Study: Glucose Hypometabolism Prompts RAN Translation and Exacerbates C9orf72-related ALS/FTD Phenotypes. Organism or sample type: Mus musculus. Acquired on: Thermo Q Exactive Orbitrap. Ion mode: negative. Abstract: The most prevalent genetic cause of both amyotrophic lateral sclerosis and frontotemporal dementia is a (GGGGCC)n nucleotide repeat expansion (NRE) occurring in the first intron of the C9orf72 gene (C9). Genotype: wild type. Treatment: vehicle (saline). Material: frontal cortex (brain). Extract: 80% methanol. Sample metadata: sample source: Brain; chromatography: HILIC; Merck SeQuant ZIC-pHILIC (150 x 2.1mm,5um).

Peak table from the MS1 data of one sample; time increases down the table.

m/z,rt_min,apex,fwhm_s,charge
238.891,14.54,1.9e4,8,-
136.965,14.54,1.9e4,17,-
271.925,14.56,2.3e5,17,1
253.914,14.56,1.0e5,13,-
254.911,14.56,1.0e5,16,-
288.987,14.56,7.0e4,13,-
158.009,14.56,6.7e4,21,-
98.964,14.56,6.5e4,13,-
218.944,14.56,6.5e4,12,-
196.932,14.56,5.9e4,8,-
216.919,14.56,4.8e4,12,-
286.971,14.56,3.3e4,13,-
452.876,14.56,2.2e4,13,-
312.882,14.56,2.2e4,12,-
238.901,14.56,2.0e4,13,-
160.040,14.56,1.9e4,41,-
404.043,14.59,5.6e4,19,-
408.869,14.59,3.3e4,12,-
426.879,14.61,9.7e4,15,1
344.029,14.61,3.9e4,8,-
96.985,14.61,2.4e4,16,-
119.038,14.63,4.5e4,27,-
128.040,14.63,4.3e4,79,-
272.883,14.65,8.8e4,95,-
354.061,14.65,4.8e4,15,-
194.906,14.68,1.6e5,96,-
202.943,14.68,4.5e4,16,-
204.938,14.68,2.2e4,16,-
293.045,14.70,1.9e5,11,1
122.025,14.70,1.6e5,11,-
246.062,14.70,5.7e4,12,-
139.007,14.70,4.4e4,41,-
189.040,14.70,4.1e4,34,-
229.954,14.70,3.8e4,19,-
215.056,14.70,1.9e4,37,-
206.030,14.70,1.8e4,20,-
356.898,14.72,2.5e4,20,-
138.964,14.72,2.1e4,9,-
231.949,14.72,1.8e4,12,-
336.898,14.74,8.0e4,21,1
254.920,14.74,2.4e4,37,-
119.031,14.74,2.1e4,5,-
335.902,14.74,2.0e4,20,-
234.914,14.77,1.4e5,15,-
330.901,14.77,1.2e5,15,1
312.891,14.77,1.0e5,15,1
348.912,14.77,4.6e4,15,-
390.913,14.77,4.4e4,11,-
253.924,14.77,2.9e4,15,-
175.946,14.77,2.0e4,16,-
408.879,14.77,1.9e4,9,-
176.936,14.77,1.8e4,20,-
139.970,14.79,4.3e4,11,-
328.044,14.79,4.2e4,11,-
363.035,14.79,2.9e4,11,-
310.902,14.79,2.2e4,13,-
525.019,14.81,5.2e4,15,-
208.934,14.83,5.0e4,17,-
200.986,14.83,4.1e4,13,-
125.900,14.83,3.5e4,28,-
358.054,14.86,6.5e4,9,-
404.131,14.86,4.8e4,13,-
235.953,14.86,3.1e4,15,-
484.879,14.86,2.7e4,15,-
210.931,14.86,2.7e4,13,-
219.051,14.86,2.6e4,19,-
407.902,14.86,2.4e4,20,-
414.876,14.86,1.9e4,17,-
132.868,14.86,1.9e4,23,-
319.063,14.88,1.2e5,9,-
276.931,14.88,4.7e4,166,-
165.030,14.88,2.1e4,266,-
227.101,14.90,6.7e4,17,-
241.086,14.90,3.2e4,12,-
176.035,14.90,2.0e4,113,-
308.978,14.90,1.8e4,23,-
123.028,14.92,1.9e4,10,-
148.040,14.92,1.8e4,41,-
257.176,14.94,2.6e4,264,-
265.057,14.94,2.6e4,14,-
271.105,14.94,2.3e4,155,-
127.997,14.94,1.9e4,35,-
191.036,14.96,4.0e4,28,-
130.022,14.98,1.3e5,8,-
120.035,14.98,9.1e4,305,-
149.024,14.98,2.9e4,263,-
190.659,14.98,2.5e4,50,-
191.384,14.98,2.2e4,27,-
185.118,14.98,2.2e4,19,-
218.006,14.98,1.9e4,8,-
328.058,14.98,1.8e4,17,-
270.102,15.01,2.1e5,310,-
190.949,15.01,1.6e5,14,-
191.031,15.01,1.1e5,37,-
173.017,15.01,5.1e4,12,-
173.001,15.01,4.6e4,10,-
108.045,15.01,4.5e4,319,-
217.016,15.01,4.2e4,23,-
296.990,15.01,3.4e4,45,-
172.948,15.01,2.7e4,12,-
116.043,15.01,1.8e4,28,-
293.997,15.03,2.8e5,50,1
191.005,15.03,6.4e4,17,-
310.978,15.03,5.0e4,17,-
135.031,15.03,4.3e4,33,-
150.002,15.03,3.9e4,213,-
171.077,15.03,2.9e4,195,-
158.127,15.03,2.6e4,34,-
141.092,15.03,2.1e4,10,-
85.029,15.05,2.9e5,13,1
213.002,15.05,9.2e4,17,-
374.966,15.05,8.7e4,43,-
273.010,15.05,6.9e4,19,-
405.028,15.05,3.7e4,9,-
109.029,15.05,3.3e4,268,-
332.960,15.05,2.6e4,17,-
232.988,15.05,2.4e4,13,-
123.056,15.07,6.1e4,327,-
174.992,15.07,5.7e4,295,-
296.997,15.07,2.6e4,48,-
128.040,15.07,2.3e4,18,-
273.022,15.09,4.2e4,16,-
130.998,15.09,2.3e4,10,-
310.966,15.09,2.2e4,18,-
172.951,15.09,1.9e4,10,-
120.038,15.11,2.5e5,325,-
98.967,15.11,7.0e4,28,-
449.951,15.11,5.0e4,56,-
147.020,15.11,4.8e4,278,-
191.002,15.11,4.0e4,35,-
191.047,15.11,3.2e4,14,-
191.039,15.11,3.1e4,35,-
137.036,15.14,8.6e4,230,-
451.948,15.14,4.0e4,56,-
452.943,15.14,2.3e4,8,-
191.091,15.16,1.3e5,16,-
373.971,15.18,1.9e5,52,-
190.951,15.18,1.3e5,12,-
340.923,15.18,4.1e4,51,-
119.001,15.18,2.2e4,45,-
450.948,15.20,1.9e5,58,-
135.031,15.20,3.7e4,12,-
135.020,15.20,2.1e4,94,-
175.025,15.22,2.4e5,14,1
139.015,15.22,5.6e4,167,-
118.041,15.22,1.9e4,210,-
191.011,15.25,2.3e5,36,-
223.025,15.25,2.5e4,16,-
408.890,15.25,2.2e4,32,-
258.975,15.25,2.0e4,18,-
422.087,15.27,1.8e5,13,1
125.900,15.27,3.6e4,30,-
376.099,15.27,2.0e4,10,-
96.987,15.27,1.9e4,151,-
154.087,15.29,5.3e4,326,-
169.087,15.29,5.1e4,322,-
121.039,15.29,4.9e4,326,-
157.014,15.29,3.1e4,16,-
506.030,15.29,2.0e4,10,-
131.071,15.31,4.1e4,264,-
119.039,15.31,3.2e4,139,-
119.031,15.31,2.8e4,13,-
484.048,15.33,1.4e5,14,1
209.009,15.33,4.0e4,19,-
135.031,15.33,3.0e4,10,-
528.925,15.37,2.3e4,61,-
269.518,15.40,1.0e5,18,2
318.511,15.40,7.3e4,13,-
362.084,15.40,1.8e4,10,-
260.513,15.42,5.1e4,17,-
89.002,15.42,1.8e4,15,-
130.051,15.44,1.5e5,30,-
308.507,15.44,9.5e4,18,2
191.089,15.44,9.2e4,29,-
131.082,15.44,8.5e4,21,-
638.030,15.44,4.9e4,14,-
125.900,15.44,3.9e4,6,-
158.046,15.44,3.8e4,266,-
271.081,15.44,2.7e4,24,-
293.063,15.44,2.3e4,14,-
150.056,15.46,3.1e4,258,-
119.025,15.46,2.9e4,155,-
180.030,15.46,2.1e4,147,-
510.876,15.46,1.8e4,34,-
190.949,15.48,9.0e4,15,-
153.019,15.48,4.4e4,329,-
128.040,15.48,2.7e4,134,-
174.101,15.48,2.5e4,22,-
89.027,15.48,2.2e4,21,-
159.066,15.50,5.0e4,330,-
125.900,15.50,3.8e4,9,-
214.969,15.50,3.0e4,17,-
87.045,15.50,2.3e4,263,-
320.978,15.52,2.7e5,14,1
255.107,15.52,1.2e5,22,-
337.110,15.52,2.5e4,23,-
159.985,15.54,1.4e5,14,-
342.960,15.54,3.9e4,14,-
135.030,15.54,3.3e4,123,-
386.033,15.57,1.1e5,17,1
295.996,15.57,4.4e4,13,-
128.030,15.59,2.4e4,8,-
89.046,15.59,1.9e4,75,-
408.890,15.59,1.8e4,28,-
161.009,15.63,9.6e4,16,-
138.985,15.63,4.2e4,14,-
119.030,15.63,3.1e4,16,-
157.062,15.63,2.1e4,152,-
338.988,15.65,7.2e4,20,-
125.900,15.65,4.7e4,5,-
133.052,15.65,2.3e4,46,-
138.031,15.65,2.2e4,125,-
190.991,15.65,2.0e4,8,-
335.902,15.65,1.8e4,60,-
165.056,15.67,2.1e4,145,-
312.891,15.70,4.5e4,37,-
348.912,15.70,3.1e4,33,-
234.913,15.72,6.5e4,38,-
125.900,15.72,4.6e4,24,-
253.924,15.72,1.8e4,37,-
154.965,15.74,2.3e5,21,-
521.983,15.74,8.2e4,29,-
407.902,15.74,4.0e4,62,-
330.901,15.76,6.0e4,34,-
116.983,15.76,4.3e4,40,-
271.473,15.76,1.8e4,17,-
252.924,15.78,1.5e5,38,-
406.902,15.81,1.9e5,64,-
484.879,15.81,6.1e4,35,-
432.126,15.81,3.3e4,17,-
414.888,15.81,2.7e4,13,-
412.886,15.81,2.2e4,11,-
414.875,15.81,1.9e4,43,-
204.938,15.81,1.9e4,35,-
307.080,15.83,3.8e4,59,-
135.031,15.83,3.4e4,110,-
119.030,15.83,3.0e4,21,-
240.871,15.83,2.8e4,16,-
128.030,15.83,2.5e4,28,-
237.871,15.83,2.4e4,19,-
492.865,15.83,2.1e4,20,-
238.870,15.83,1.9e4,16,-
337.898,15.83,1.9e4,49,-
295.996,15.85,2.0e4,17,-
188.056,15.85,1.8e4,142,-
404.131,15.87,1.2e5,15,1
209.030,15.87,2.4e4,67,-
408.901,15.87,2.2e4,64,-
223.025,15.90,2.8e4,20,-
139.007,15.94,3.1e4,119,-
229.954,15.94,2.8e4,35,-
191.092,15.96,3.4e4,13,-
138.987,15.96,2.2e4,125,-
158.910,15.96,1.8e4,106,-
390.115,15.98,3.4e4,19,-
562.857,15.98,2.4e4,40,-
289.010,15.98,1.9e4,20,-
579.027,16.01,6.2e4,16,-
189.004,16.01,2.5e4,12,-
370.038,16.01,2.1e4,11,-
485.879,16.03,1.9e4,32,-
294.029,16.05,2.5e4,16,-
190.948,16.07,3.7e4,20,-
262.953,16.10,3.3e4,45,-
125.900,16.12,2.7e4,20,-
254.961,16.12,2.3e4,126,-
205.072,16.12,1.8e4,142,-
85.029,16.14,2.4e5,13,1
141.011,16.16,2.3e4,42,-
128.030,16.19,2.2e4,20,-
169.098,16.23,4.5e4,299,-
248.023,16.25,4.3e4,36,-
141.011,16.25,2.9e4,19,-
292.891,16.30,3.0e4,108,-
119.030,16.30,2.5e4,15,-
352.104,16.30,1.9e4,80,-
114.936,16.32,6.1e4,12,-
119.001,16.32,1.8e4,9,-
119.038,16.34,5.0e4,11,-
141.021,16.34,3.9e4,79,-
170.082,16.34,2.1e4,151,-
119.030,16.37,3.1e4,16,-
128.030,16.37,2.3e4,18,-
89.003,16.37,1.8e4,14,-
158.993,16.41,5.7e4,14,-
197.009,16.41,2.8e4,47,-
310.902,16.43,6.3e4,112,-
140.072,16.43,1.9e4,86,-
125.900,16.46,2.5e4,16,-
179.035,16.48,4.1e4,78,-
209.934,16.50,2.2e4,90,-
111.028,16.55,2.3e4,134,-
141.056,16.55,2.2e4,260,-
232.924,16.59,2.1e5,92,-
173.957,16.59,1.6e5,103,1
233.924,16.59,3.7e4,80,-
223.025,16.62,3.3e4,14,-
125.900,16.62,3.0e4,12,-
282.958,16.66,3.9e4,111,-
328.984,16.66,3.1e4,87,-
174.988,16.66,1.8e4,11,-
154.947,16.68,1.2e5,96,-
114.936,16.68,6.0e4,25,-
314.930,16.68,2.3e4,80,-
234.976,16.71,3.4e4,95,-
119.001,16.71,2.1e4,70,-
223.020,16.77,1.8e5,106,1
236.953,16.77,3.5e4,75,-
305.023,16.80,6.9e4,98,-
119.030,16.80,2.5e4,25,-
89.027,16.80,2.4e4,42,-
89.003,16.80,1.9e4,7,-
364.960,16.82,3.0e4,110,-
125.900,16.84,2.2e4,16,-
144.975,16.84,1.9e4,92,-
237.004,16.86,3.8e4,16,-
116.972,16.89,4.0e4,100,-
127.001,16.89,2.6e4,94,-
119.041,16.91,2.5e4,66,-
151.040,16.98,6.7e4,325,-
141.023,16.98,3.0e4,99,-
141.061,16.98,1.8e4,100,-
345.015,17.00,2.7e4,88,-
286.974,17.00,2.1e4,96,-
116.035,17.02,2.8e5,137,-
125.900,17.02,2.4e4,12,-
315.927,17.02,1.8e4,79,-
119.030,17.05,2.6e4,14,-
128.030,17.05,2.1e4,50,-
128.038,17.07,4.7e4,16,-
334.969,17.07,2.5e4,73,-
119.001,17.09,1.9e4,42,-
116.928,17.14,2.3e5,76,-
263.012,17.14,4.6e4,94,-
170.997,17.16,8.6e4,115,-
239.140,17.16,3.1e4,112,-
196.970,17.16,2.1e4,108,-
140.972,17.16,1.8e4,103,-
196.903,17.18,3.9e4,75,-
141.011,17.18,2.9e4,79,-
342.044,17.18,2.7e4,12,-
125.900,17.18,1.9e4,8,-
75.009,17.20,2.8e5,317,-
350.860,17.20,5.9e4,76,-
100.985,17.20,5.0e4,128,-
143.021,17.20,4.0e4,99,-
129.030,17.20,2.5e4,273,-
272.883,17.23,2.6e5,79,-
115.040,17.23,2.1e5,260,-
302.052,17.23,1.2e5,12,1
142.996,17.23,6.5e4,111,-
233.978,17.23,5.0e4,98,-
192.911,17.23,4.9e4,76,-
136.040,17.25,6.6e4,321,-
291.027,17.25,2.6e4,197,-
261.017,17.25,2.3e4,76,-
488.905,17.25,2.2e4,119,-
273.883,17.27,6.0e4,79,-
250.948,17.27,5.0e4,143,-
516.931,17.27,2.0e4,83,-
235.953,17.30,2.9e5,82,-
195.906,17.30,1.5e5,77,-
127.004,17.30,6.7e4,176,-
125.900,17.30,2.3e4,8,-
246.981,17.32,6.0e4,98,-
94.030,17.32,5.1e4,321,-
89.027,17.32,2.3e4,18,-
470.895,17.32,2.1e4,64,-
95.980,17.32,1.8e4,67,-
122.025,17.34,1.9e5,167,-
172.970,17.34,4.8e4,64,-
237.950,17.36,2.4e4,77,-
181.014,17.36,2.0e4,129,-
328.925,17.39,8.5e4,175,-
114.936,17.39,6.0e4,39,-
125.044,17.39,3.2e4,139,-
155.071,17.39,2.6e4,99,-
202.943,17.41,4.0e4,37,-
204.938,17.41,1.8e4,37,-
130.051,17.43,1.5e5,124,-
222.028,17.43,7.5e4,88,-
237.124,17.43,5.6e4,264,-
274.880,17.43,2.4e4,80,-
313.931,17.45,1.2e5,79,-
174.955,17.45,9.9e4,106,-
292.946,17.45,7.4e4,90,-
229.954,17.45,3.3e4,38,-
117.929,17.45,2.8e4,65,-
115.051,17.45,1.9e4,148,-
256.991,17.48,2.0e5,151,-
109.041,17.48,1.4e5,271,-
213.026,17.48,4.0e4,245,-
162.983,17.48,2.6e4,114,-
239.020,17.48,2.1e4,16,-
178.051,17.48,1.9e4,154,-
111.020,17.50,2.7e5,132,-
142.020,17.50,1.9e5,116,-
178.043,17.50,1.3e5,505,-
263.035,17.50,1.2e5,104,-
204.970,17.50,3.2e4,99,-
